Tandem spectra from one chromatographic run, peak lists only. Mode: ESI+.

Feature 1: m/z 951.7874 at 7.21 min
m/z	303.184	285.174	495.371	723.580	321.193	513.380	267.163	724.582	514.385	496.374
abundance	1.00	0.47	0.41	0.39	0.35	0.34	0.33	0.23	0.20	0.17

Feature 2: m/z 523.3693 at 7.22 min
m/z	273.180	523.368	274.184	229.214	95.083	109.100	484.353	229.183	211.197
abundance	1.00	0.62	0.17	0.12	0.09	0.07	0.06	0.05	0.05

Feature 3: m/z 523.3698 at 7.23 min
m/z	273.179	523.370	274.181	109.098	275.194	229.219	277.293	123.114	193.195	505.454
abundance	1.00	0.59	0.18	0.06	0.06	0.06	0.04	0.04	0.04	0.04

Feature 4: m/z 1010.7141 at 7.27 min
m/z	273.179	1010.712	274.183	783.517	533.325	760.525	761.534	785.508	786.525	314.203
abundance	1.00	0.37	0.24	0.13	0.12	0.10	0.09	0.09	0.08	0.07

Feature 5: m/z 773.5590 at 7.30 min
m/z	273.179	773.559	274.181	523.362	547.324	193.196	275.184	564.318
abundance	1.00	0.61	0.32	0.08	0.07	0.06	0.06	0.06

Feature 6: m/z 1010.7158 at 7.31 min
m/z	273.180	1010.715	785.510	760.525	274.185	783.510	761.530	275.195	551.345	786.524
abundance	1.00	0.50	0.24	0.23	0.17	0.13	0.11	0.09	0.08	0.07

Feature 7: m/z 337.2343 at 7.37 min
m/z	337.235	235.128	319.295	335.294	189.163	301.294	317.242	149.091	207.098	149.135
abundance	1.00	0.20	0.13	0.10	0.07	0.05	0.05	0.04	0.04	0.04

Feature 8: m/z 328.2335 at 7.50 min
m/z	328.232	326.219	271.124	308.264	195.170	109.100	309.267	257.141	183.140
abundance	1.00	0.25	0.22	0.20	0.20	0.16	0.15	0.14	0.14

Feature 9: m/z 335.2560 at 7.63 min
m/z	335.256	333.214	236.135	333.152	319.301	333.238	105.037	235.135
abundance	1.00	0.10	0.08	0.08	0.08	0.07	0.06	0.06

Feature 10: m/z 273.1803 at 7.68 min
m/z	273.179	230.220	194.200	212.210	229.217	248.229	104.076	193.190	211.202	110.102
abundance	1.00	0.22	0.12	0.10	0.09	0.09	0.08	0.08	0.08	0.08

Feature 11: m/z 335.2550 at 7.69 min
m/z	335.256	256.265	207.099	319.293	277.214	179.069	133.105	333.207
abundance	1.00	0.15	0.12	0.11	0.10	0.07	0.07	0.07

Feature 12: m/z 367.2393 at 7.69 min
m/z	367.239	193.082	325.214	365.189	342.177	337.163	326.218	327.231	365.259	344.174
abundance	1.00	0.14	0.13	0.12	0.10	0.09	0.08	0.08	0.08	0.07

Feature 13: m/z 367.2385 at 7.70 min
m/z	367.239	365.136	324.156	325.213	343.221	327.230	337.169	342.171	319.157	365.199
abundance	1.00	0.25	0.15	0.15	0.13	0.12	0.11	0.11	0.11	0.10

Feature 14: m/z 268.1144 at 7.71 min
m/z	229.216	193.194	247.227	211.206	172.095	109.102	186.112	230.220	268.114	95.086
abundance	1.00	0.28	0.22	0.21	0.13	0.10	0.10	0.09	0.07	0.07

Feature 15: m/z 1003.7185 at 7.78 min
m/z	513.355	514.357	453.297	495.344	1003.707	454.302	311.187	327.226	455.314	423.284
abundance	1.00	0.41	0.33	0.19	0.16	0.14	0.10	0.09	0.09	0.08

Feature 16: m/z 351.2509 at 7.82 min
m/z	249.146	351.251	250.147	149.093	208.143	333.237	109.026	349.267	221.114	179.101
abundance	1.00	0.54	0.15	0.12	0.09	0.08	0.06	0.06	0.06	0.06

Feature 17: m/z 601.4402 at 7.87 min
m/z	373.233	351.250	273.179	374.234	273.139	299.193	271.141	337.106	375.255	349.209
abundance	1.00	0.38	0.37	0.30	0.16	0.11	0.09	0.07	0.06	0.06

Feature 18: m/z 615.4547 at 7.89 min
m/z	373.232	374.236	287.196	351.250	288.198	287.154	613.359	352.251	337.094	375.232
abundance	1.00	0.27	0.26	0.23	0.08	0.07	0.06	0.05	0.05	0.04

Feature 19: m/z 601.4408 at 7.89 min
m/z	373.234	351.250	374.234	273.181	337.101	352.250	287.197	375.240	323.198	273.144
abundance	1.00	0.26	0.25	0.23	0.10	0.10	0.08	0.07	0.06	0.05

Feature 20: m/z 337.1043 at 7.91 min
m/z	337.104	335.260	185.133	303.231
abundance	1.00	0.15	0.08	0.05

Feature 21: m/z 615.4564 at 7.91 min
m/z	373.232	351.250	287.196	374.235	352.254	221.116	327.228	288.199	328.226	353.258
abundance	1.00	0.49	0.39	0.25	0.10	0.09	0.08	0.07	0.07	0.07

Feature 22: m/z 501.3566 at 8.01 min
m/z	273.179	501.356	274.182	172.098	273.143	254.104	284.211
abundance	1.00	0.38	0.12	0.12	0.09	0.09	0.05

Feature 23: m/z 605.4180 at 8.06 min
m/z	355.229	273.178	356.232	301.136	299.196	351.250	301.207	357.232	111.117	302.213
abundance	1.00	0.56	0.20	0.18	0.16	0.12	0.12	0.12	0.12	0.11

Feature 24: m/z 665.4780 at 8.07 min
m/z	333.240	355.227	334.242	337.105	239.239	356.229	357.231	221.227	663.409	351.253
abundance	1.00	0.40	0.18	0.14	0.12	0.12	0.11	0.08	0.07	0.06

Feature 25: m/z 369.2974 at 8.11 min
m/z	327.228	369.296	328.233	345.238	367.260	367.209	346.174	268.265	321.154	185.007
abundance	1.00	0.31	0.26	0.21	0.15	0.09	0.07	0.06	0.06	0.06

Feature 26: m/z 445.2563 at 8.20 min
m/z	445.254	333.127	185.115	334.135
abundance	1.00	0.15	0.14	0.05

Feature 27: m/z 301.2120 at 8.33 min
m/z	301.212	258.251	222.230	257.248	95.085	124.119	259.251	240.239	166.167	221.224
abundance	1.00	0.26	0.09	0.08	0.07	0.06	0.05	0.05	0.04	0.04

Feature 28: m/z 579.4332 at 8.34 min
m/z	301.211	579.433	325.210	302.216	303.215	121.100	327.227	326.212	577.361	157.107
abundance	1.00	0.64	0.28	0.27	0.09	0.05	0.04	0.04	0.04	0.03

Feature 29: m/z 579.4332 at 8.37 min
m/z	301.210	579.433	302.212	325.210	342.237
abundance	1.00	0.76	0.38	0.11	0.05

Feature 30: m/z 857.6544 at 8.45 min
m/z	301.211	857.650	302.215	301.258	231.104	620.394	107.086	579.427	363.224
abundance	1.00	0.24	0.19	0.11	0.07	0.05	0.05	0.05	0.04

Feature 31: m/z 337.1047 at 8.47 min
m/z	337.105	335.256	235.130	123.119	335.188	149.070	95.090
abundance	1.00	0.13	0.10	0.09	0.08	0.05	0.05

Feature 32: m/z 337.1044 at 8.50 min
m/z	337.105	235.130	335.217	335.254	149.094
abundance	1.00	0.12	0.06	0.06	0.05

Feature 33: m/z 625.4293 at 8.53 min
m/z	622.027	623.031	301.213	373.265	540.003	455.999	622.380	245.942	541.005	351.962
abundance	1.00	0.32	0.22	0.17	0.12	0.08	0.08	0.08	0.07	0.07

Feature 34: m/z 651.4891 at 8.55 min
m/z	373.267	374.271	651.489	203.023	185.010	372.205	605.425	395.216	313.169	311.162
abundance	1.00	0.35	0.32	0.23	0.20	0.20	0.19	0.17	0.14	0.14

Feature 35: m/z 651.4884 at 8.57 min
m/z	373.268	651.491	593.273	374.200	374.275	587.421	203.020	585.416	372.205	395.222
abundance	1.00	0.40	0.21	0.21	0.21	0.18	0.17	0.15	0.15	0.14

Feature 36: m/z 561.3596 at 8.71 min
m/z	301.210	302.214	561.359	303.216	187.105	331.184	559.359	279.128	558.389	207.100
abundance	1.00	0.80	0.31	0.24	0.08	0.07	0.06	0.06	0.06	0.05

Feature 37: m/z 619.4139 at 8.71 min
m/z	351.962	455.989	540.008	175.072	413.976	477.990	329.954	586.419	331.951	269.011
abundance	1.00	0.59	0.55	0.49	0.48	0.46	0.40	0.40	0.39	0.38

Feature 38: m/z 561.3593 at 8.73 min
m/z	301.211	302.214	561.356	303.218	498.355	301.170	559.361	517.357	497.361	109.100
abundance	1.00	0.81	0.56	0.20	0.11	0.10	0.09	0.07	0.07	0.06

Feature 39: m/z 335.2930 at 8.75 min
m/z	335.292	149.057	207.098	236.124	333.236	247.130	333.275	287.167
abundance	1.00	0.03	0.03	0.03	0.03	0.02	0.02	0.02

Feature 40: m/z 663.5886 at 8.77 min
m/z	335.293	351.288	336.295	352.290
abundance	1.00	0.54	0.20	0.10

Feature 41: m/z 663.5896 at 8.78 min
m/z	335.293	351.288	336.296	352.290	337.302
abundance	1.00	0.50	0.22	0.11	0.04

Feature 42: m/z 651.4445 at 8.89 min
m/z	651.445	211.058	649.426	253.103	311.147	419.276	549.338	138.029	335.146	475.268
abundance	1.00	0.11	0.09	0.07	0.07	0.06	0.06	0.05	0.05	0.05

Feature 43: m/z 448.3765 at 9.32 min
m/z	448.377	430.368	206.152	277.239	292.225	431.367	164.103	309.226	248.197	306.242
abundance	1.00	0.31	0.26	0.20	0.19	0.18	0.17	0.17	0.17	0.16

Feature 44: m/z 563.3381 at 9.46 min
m/z	563.336	561.454	172.094	560.397	541.289	561.388	254.101
abundance	1.00	0.10	0.10	0.08	0.08	0.06	0.05

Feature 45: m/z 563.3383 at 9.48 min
m/z	563.340	561.399	560.391	254.096	557.926
abundance	1.00	0.16	0.10	0.05	0.03

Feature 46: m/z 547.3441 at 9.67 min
m/z	547.344	363.323	431.308	545.356	545.392	514.439	513.433	432.318	232.104	463.345
abundance	1.00	0.15	0.11	0.09	0.09	0.08	0.07	0.06	0.06	0.06

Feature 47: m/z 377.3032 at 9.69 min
m/z	377.301	149.022	334.278	151.073	375.219
abundance	1.00	0.05	0.05	0.04	0.04

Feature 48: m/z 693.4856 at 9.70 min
m/z	693.487	503.294	651.484	691.478	479.302	379.321	338.103	337.105	337.240	377.291
abundance	1.00	0.24	0.24	0.22	0.18	0.16	0.14	0.14	0.13	0.13

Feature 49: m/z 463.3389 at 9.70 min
m/z	463.337	428.353	384.333	165.093	383.325	359.204	461.358	193.084	461.321	221.078
abundance	1.00	0.38	0.37	0.30	0.29	0.25	0.24	0.24	0.21	0.21

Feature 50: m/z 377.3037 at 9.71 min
m/z	377.303	375.219	151.076	157.102	149.029	159.117
abundance	1.00	0.04	0.02	0.02	0.02	0.02

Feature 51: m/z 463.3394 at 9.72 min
m/z	463.341	221.077	165.093	427.356	177.094	461.325	193.079	162.064	175.071	153.052
abundance	1.00	0.49	0.34	0.29	0.22	0.19	0.19	0.18	0.18	0.18

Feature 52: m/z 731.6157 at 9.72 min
m/z	377.303	379.319	378.307	380.322	729.447	338.110	187.069	337.104	313.281
abundance	1.00	0.48	0.27	0.09	0.05	0.04	0.03	0.03	0.03

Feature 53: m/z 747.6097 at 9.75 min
m/z	393.298	377.303	379.318	394.298	378.308	303.265	380.322	304.268	745.437	329.243
abundance	1.00	0.73	0.41	0.27	0.22	0.09	0.09	0.07	0.06	0.05

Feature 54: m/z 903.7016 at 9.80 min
m/z	441.333	485.359	442.336	486.362	443.345	459.346	413.263	903.693	901.570
abundance	1.00	0.38	0.22	0.13	0.13	0.10	0.05	0.04	0.04

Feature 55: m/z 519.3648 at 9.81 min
m/z	519.364	517.353	441.332	517.305	202.090	516.361	247.124	219.093	287.156
abundance	1.00	0.13	0.10	0.09	0.08	0.07	0.07	0.06	0.04

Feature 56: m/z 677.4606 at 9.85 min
m/z	677.460	519.366	520.368	207.100	573.410	631.421	319.151	675.475	313.277	263.128
abundance	1.00	0.90	0.30	0.19	0.10	0.09	0.08	0.08	0.08	0.07

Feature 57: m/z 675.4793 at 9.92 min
m/z	207.099	519.364	675.476	331.186	319.152	261.146	520.366	393.293	205.081	629.473
abundance	1.00	0.42	0.30	0.25	0.21	0.16	0.15	0.13	0.12	0.10

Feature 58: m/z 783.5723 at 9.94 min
m/z	393.297	413.265	394.300	414.269	301.140	395.302
abundance	1.00	0.45	0.20	0.16	0.04	0.03

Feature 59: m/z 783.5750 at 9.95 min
m/z	393.298	413.266	394.300	414.269	301.140	395.305
abundance	1.00	0.44	0.23	0.13	0.06	0.04

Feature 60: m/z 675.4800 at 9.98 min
m/z	207.099	675.477	319.153	208.101	331.186	261.145	519.365	283.131	629.467	365.192
abundance	1.00	0.19	0.18	0.15	0.14	0.12	0.11	0.10	0.10	0.08

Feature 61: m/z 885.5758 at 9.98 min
m/z	495.300	496.303	494.567	413.264	495.569	414.266	497.309	235.129	885.570	301.137
abundance	1.00	0.41	0.29	0.28	0.16	0.10	0.09	0.08	0.07	0.06

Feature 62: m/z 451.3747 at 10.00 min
m/z	413.266	451.377	414.270
abundance	1.00	0.24	0.15

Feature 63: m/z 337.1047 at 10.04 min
m/z	337.105	321.318	207.100
abundance	1.00	0.06	0.05

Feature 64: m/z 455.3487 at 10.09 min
m/z	413.267	455.349	414.265	301.142	209.156	390.214	415.269	154.088
abundance	1.00	0.69	0.32	0.12	0.11	0.09	0.06	0.05

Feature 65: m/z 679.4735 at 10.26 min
m/z	679.476	519.364	207.099	677.464	261.145	520.376	332.192	517.383	507.367	533.383
abundance	1.00	0.36	0.27	0.17	0.15	0.11	0.11	0.10	0.10	0.09

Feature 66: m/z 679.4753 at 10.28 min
m/z	679.474	519.368	520.367	207.099	407.270	517.384	677.465	195.098	533.376	170.016
abundance	1.00	0.33	0.12	0.07	0.05	0.05	0.05	0.05	0.05	0.04

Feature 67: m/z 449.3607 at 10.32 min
m/z	449.359	447.372	137.095	169.083	446.382
abundance	1.00	0.06	0.04	0.03	0.03

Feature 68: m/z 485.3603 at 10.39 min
m/z	485.361	483.349	254.099	268.115	441.296	172.096	482.528	482.387	186.115
abundance	1.00	0.30	0.12	0.07	0.07	0.05	0.05	0.04	0.03

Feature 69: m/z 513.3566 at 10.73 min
m/z	513.356	145.101	471.793	173.098	146.102	177.126	186.117	489.809	268.118	469.365
abundance	1.00	0.09	0.07	0.06	0.06	0.06	0.06	0.05	0.05	0.05

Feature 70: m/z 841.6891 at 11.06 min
m/z	841.688	291.192	585.449	521.255	503.244	586.447	551.497	565.245	292.198	499.361
abundance	1.00	0.47	0.28	0.13	0.13	0.12	0.10	0.10	0.08	0.08

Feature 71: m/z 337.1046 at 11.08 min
m/z	337.104	335.153	151.083	335.248	335.184
abundance	1.00	0.12	0.09	0.09	0.07

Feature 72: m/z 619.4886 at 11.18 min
m/z	207.098	313.274	235.132	547.467	211.057	407.274	291.194	236.135	239.086	304.277
abundance	1.00	0.38	0.33	0.30	0.25	0.20	0.17	0.16	0.16	0.16

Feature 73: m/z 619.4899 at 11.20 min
m/z	235.130	211.059	207.101	519.362	603.455	507.358	520.368	477.358	491.333	208.102
abundance	1.00	0.83	0.79	0.61	0.56	0.53	0.46	0.44	0.42	0.41

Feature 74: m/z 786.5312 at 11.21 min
m/z	124.087	125.087	337.104	123.093	126.104	621.463	663.443	495.255	664.457	585.403
abundance	1.00	0.21	0.11	0.11	0.08	0.07	0.05	0.05	0.04	0.04

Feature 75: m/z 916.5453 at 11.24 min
m/z	254.099	172.097	685.433	255.101	686.438	252.132	687.435	194.080	916.534	195.068
abundance	1.00	0.53	0.47	0.18	0.16	0.11	0.08	0.07	0.05	0.04

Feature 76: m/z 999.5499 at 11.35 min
m/z	337.105	338.107	685.436	686.443	335.184
abundance	1.00	0.28	0.11	0.09	0.06

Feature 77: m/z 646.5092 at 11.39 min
m/z	247.131	599.500	318.216	317.208	206.128	248.131	600.508	559.393	319.224	487.414
abundance	1.00	0.28	0.27	0.16	0.15	0.14	0.12	0.12	0.10	0.08

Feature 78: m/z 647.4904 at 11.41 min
m/z	247.131	599.501	207.099	318.216	206.127	317.208	487.414	600.506	645.508	248.135
abundance	1.00	0.46	0.37	0.26	0.25	0.19	0.19	0.17	0.16	0.13

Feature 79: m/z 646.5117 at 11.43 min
m/z	207.099	247.131	599.500	206.129	317.210	304.273	318.214	600.506	248.135	487.410
abundance	1.00	0.91	0.35	0.30	0.24	0.16	0.16	0.15	0.14	0.14

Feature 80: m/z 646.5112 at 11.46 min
m/z	247.131	207.100	599.501	487.412	317.209	206.128	207.130	248.135	319.258	318.216
abundance	1.00	0.82	0.40	0.40	0.36	0.33	0.19	0.18	0.18	0.17

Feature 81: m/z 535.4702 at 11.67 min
m/z	535.469	533.452
abundance	1.00	0.07

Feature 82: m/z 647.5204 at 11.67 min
m/z	247.131	235.131	319.225	206.129	647.514	207.098	645.502	248.133	599.498	318.216
abundance	1.00	0.90	0.40	0.38	0.38	0.36	0.24	0.23	0.22	0.19

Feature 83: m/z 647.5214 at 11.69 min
m/z	235.131	247.131	319.225	236.135	475.412	304.271	321.240	207.099	599.502	647.522
abundance	1.00	0.29	0.22	0.21	0.20	0.14	0.13	0.13	0.12	0.12

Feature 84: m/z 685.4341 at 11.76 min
m/z	685.434	665.458	229.076
abundance	1.00	0.06	0.03

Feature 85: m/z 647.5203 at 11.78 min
m/z	235.130	207.098	236.134	304.273	319.224	149.094	645.503	263.159	647.520	321.240
abundance	1.00	0.50	0.21	0.14	0.13	0.11	0.10	0.09	0.09	0.08

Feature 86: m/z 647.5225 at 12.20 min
m/z	149.093	235.131	319.222	207.098	647.523	475.410	320.230	321.239	236.133	304.273
abundance	1.00	0.83	0.67	0.58	0.52	0.46	0.38	0.35	0.27	0.27

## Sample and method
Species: Cyanobacteria
Instrument: maXis
Data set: Cyanobacteria Plate 32 33 34
MassIVE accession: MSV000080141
